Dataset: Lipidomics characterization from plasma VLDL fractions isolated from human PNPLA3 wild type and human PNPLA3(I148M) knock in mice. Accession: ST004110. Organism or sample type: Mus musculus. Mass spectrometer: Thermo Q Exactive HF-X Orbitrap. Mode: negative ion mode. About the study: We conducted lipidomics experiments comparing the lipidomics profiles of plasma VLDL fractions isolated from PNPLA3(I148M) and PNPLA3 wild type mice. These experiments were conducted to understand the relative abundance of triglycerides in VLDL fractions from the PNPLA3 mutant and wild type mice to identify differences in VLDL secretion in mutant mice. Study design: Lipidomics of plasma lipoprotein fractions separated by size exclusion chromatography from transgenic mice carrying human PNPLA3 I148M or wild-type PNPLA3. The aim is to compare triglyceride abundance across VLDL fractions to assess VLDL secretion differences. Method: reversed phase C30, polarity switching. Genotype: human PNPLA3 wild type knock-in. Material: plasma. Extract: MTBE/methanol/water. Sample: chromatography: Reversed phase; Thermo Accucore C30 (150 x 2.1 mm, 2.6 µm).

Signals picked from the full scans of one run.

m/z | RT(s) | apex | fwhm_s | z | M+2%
472.911 | 743 | 2.0e5 | 31 | - | -
310.931 | 743 | 1.2e5 | 14 | - | -
538.838 | 743 | 1.2e5 | 25 | - | -
483.961 | 743 | 1.1e5 | 19 | - | -
411.385 | 743 | 1.0e5 | 21 | - | -
331.973 | 743 | 9.1e4 | 6 | - | -
488.862 | 743 | 8.4e4 | 14 | - | -
598.857 | 743 | 7.9e4 | 18 | - | -
588.836 | 743 | 2.8e5 | 27 | - | -
555.878 | 743 | 1.4e5 | 17 | - | -
378.919 | 743 | 1.3e5 | 9 | - | -
553.881 | 743 | 1.3e5 | 31 | - | -
488.949 | 743 | 8.4e4 | 38 | - | -
438.949 | 743 | 7.2e4 | 16 | - | -
456.898 | 744 | 2.9e5 | 44 | - | -
249.002 | 744 | 2.6e5 | 34 | - | -
422.937 | 744 | 1.1e5 | 16 | - | -
510.892 | 744 | 8.1e4 | 3 | - | -
640.810 | 744 | 7.6e4 | 4 | - | -
249.006 | 745 | 3.3e5 | 37 | - | -
248.944 | 745 | 3.1e5 | 15 | - | -
434.981 | 745 | 1.2e5 | 31 | - | -
248.829 | 745 | 1.0e5 | 16 | - | -
448.996 | 745 | 7.8e4 | 11 | - | -
830.497 | 746 | 1.8e5 | 6 | 1 | -
844.949 | 746 | 1.6e5 | 45 | - | -
242.176 | 746 | 1.0e5 | 73 | - | -
552.943 | 746 | 8.0e4 | 3 | - | -
902.594 | 747 | 1.8e5 | 7 | 1 | -
602.852 | 747 | 1.2e5 | 24 | - | -
826.489 | 749 | 3.2e5 | 11 | - | -
486.952 | 749 | 2.5e5 | 54 | - | -
652.828 | 749 | 8.4e4 | 4 | - | -
909.574 | 749 | 2.8e5 | 11 | 1 | -
701.585 | 749 | 1.4e5 | 42 | 1 | -
940.541 | 749 | 1.3e5 | 9 | 1 | -
768.545 | 749 | 1.3e5 | 7 | - | -
467.448 | 749 | 1.2e5 | 68 | - | -
843.553 | 749 | 1.1e5 | 11 | - | -
897.557 | 749 | 1.1e5 | 14 | - | -
977.561 | 749 | 8.6e4 | 11 | - | -
239.129 | 749 | 7.7e4 | 15 | - | -
826.761 | 749 | 7.6e4 | 4 | - | -
816.533 | 751 | 3.3e5 | 10 | 1 | 38
206.897 | 751 | 2.6e5 | 10 | - | -
956.521 | 751 | 2.2e5 | 10 | 1 | -
517.923 | 751 | 1.7e5 | 10 | - | -
537.868 | 751 | 7.1e4 | 10 | - | -
675.522 | 752 | 1.7e5 | 6 | 1 | -
276.104 | 752 | 8.1e4 | 18 | - | -
744.566 | 753 | 3.1e5 | 7 | 1 | -
767.542 | 753 | 2.6e5 | 9 | - | -
772.959 | 753 | 1.4e5 | 56 | - | -
534.930 | 753 | 1.4e5 | 42 | - | -
910.524 | 753 | 9.8e4 | 8 | - | -
249.117 | 753 | 8.3e4 | 16 | - | -
629.515 | 753 | 7.2e4 | 6 | - | -
248.730 | 754 | 1.5e5 | 15 | - | -
249.052 | 754 | 1.4e5 | 3 | - | -
1030.525 | 754 | 1.2e5 | 12 | - | -
963.540 | 755 | 1.7e5 | 13 | - | -
436.979 | 755 | 9.5e4 | 12 | - | -
634.880 | 755 | 8.7e4 | 7 | - | -
375.152 | 755 | 8.2e4 | 18 | - | -
688.959 | 756 | 2.0e5 | 39 | - | -
588.901 | 756 | 1.5e5 | 18 | - | -
312.911 | 756 | 1.2e5 | 8 | - | -
624.859 | 756 | 1.1e5 | 6 | - | -
550.945 | 756 | 9.7e4 | 11 | - | -
552.943 | 756 | 9.1e4 | 9 | - | -
257.940 | 756 | 9.0e4 | 6 | - | -
331.113 | 756 | 8.1e4 | 4 | - | -
304.127 | 756 | 7.7e4 | 13 | - | -
640.810 | 756 | 7.4e4 | 10 | - | -
213.401 | 756 | 7.2e4 | 5 | - | -
346.872 | 756 | 2.7e5 | 5 | - | -
348.870 | 756 | 1.9e5 | 8 | - | -
568.892 | 756 | 1.9e5 | 67 | - | -
226.979 | 756 | 1.6e5 | 6 | - | -
213.144 | 756 | 1.3e5 | 11 | - | -
337.906 | 756 | 1.2e5 | 11 | - | -
249.023 | 756 | 1.2e5 | 14 | - | -
560.877 | 756 | 1.1e5 | 6 | - | -
213.150 | 756 | 8.7e4 | 9 | - | -
582.909 | 756 | 7.7e4 | 15 | - | -
642.808 | 756 | 7.4e4 | 4 | - | -
574.885 | 757 | 1.7e5 | 17 | - | -
383.080 | 757 | 1.2e5 | 8 | - | -
263.986 | 757 | 7.9e4 | 4 | - | -
616.870 | 757 | 7.3e4 | 8 | - | -
735.583 | 757 | 7.3e4 | 9 | - | -
213.396 | 757 | 7.1e4 | 7 | - | -
538.926 | 758 | 1.3e5 | 12 | - | -
249.214 | 758 | 1.1e5 | 18 | - | -
576.883 | 758 | 9.5e4 | 5 | - | -
485.958 | 758 | 8.1e4 | 37 | - | -
864.578 | 759 | 3.4e5 | 8 | 1 | -
248.954 | 760 | 3.1e5 | 9 | - | -
247.795 | 760 | 7.8e4 | 7 | - | -
770.962 | 761 | 2.1e5 | 42 | - | -
